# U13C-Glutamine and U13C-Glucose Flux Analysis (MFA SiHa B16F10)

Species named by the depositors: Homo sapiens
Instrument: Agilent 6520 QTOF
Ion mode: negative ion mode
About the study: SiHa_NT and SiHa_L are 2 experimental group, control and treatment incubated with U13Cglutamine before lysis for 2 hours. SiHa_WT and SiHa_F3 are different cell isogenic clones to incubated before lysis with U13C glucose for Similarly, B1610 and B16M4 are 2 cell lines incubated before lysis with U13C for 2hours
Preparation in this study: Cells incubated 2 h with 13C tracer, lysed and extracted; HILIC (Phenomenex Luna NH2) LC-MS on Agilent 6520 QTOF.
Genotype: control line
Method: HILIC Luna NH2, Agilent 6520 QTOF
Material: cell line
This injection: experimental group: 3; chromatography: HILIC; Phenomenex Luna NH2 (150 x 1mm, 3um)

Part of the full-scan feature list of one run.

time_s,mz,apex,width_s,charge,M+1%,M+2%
264,282.251,1.0e3,9,-,-,-
264,822.566,9.8e2,87,1,60,-
265,297.244,1.1e3,19,-,-,-
266,293.176,2.2e3,36,-,-,-
266,600.234,1.9e3,72,1,51,-
266,848.598,1.7e3,5,-,-,-
266,874.566,1.2e3,14,-,-,-
266,225.079,1.2e3,21,-,-,-
267,244.137,2.5e3,27,-,-,-
267,781.566,1.6e3,34,-,-,-
267,168.066,1.4e3,35,-,-,-
267,760.589,1.1e3,17,-,-,-
267,357.157,1.0e3,15,-,-,-
267,312.157,1.0e3,6,-,-,-
268,267.160,2.5e3,35,-,-,-
268,220.054,1.4e3,24,-,-,-
268,253.216,1.3e3,17,-,-,-
268,223.168,1.1e3,29,-,-,-
269,839.547,3.1e3,45,-,-,-
269,213.084,2.2e3,48,-,-,-
269,568.494,1.4e3,23,-,-,-
269,286.106,1.2e3,8,-,-,-
270,299.101,2.1e3,9,-,-,-
270,200.081,1.5e3,44,-,-,-
270,892.582,1.0e3,11,-,-,-
271,872.570,1.3e3,17,-,-,-
272,389.307,1.7e3,36,-,-,-
273,377.153,1.2e3,10,-,-,-
273,229.087,1.1e3,10,-,-,-
274,898.600,1.3e3,12,-,-,-
275,299.094,2.5e3,11,-,-,-
275,388.814,1.4e3,16,-,-,-
275,273.101,1.1e3,31,-,-,-
276,290.042,2.8e3,63,-,-,-
277,850.593,1.1e3,69,-,-,-
278,272.103,2.0e3,46,-,-,-
278,212.075,2.0e3,10,-,-,-
278,897.604,1.9e3,34,-,-,-
278,805.570,1.3e3,36,1,59,-
278,304.039,1.2e3,7,-,-,-
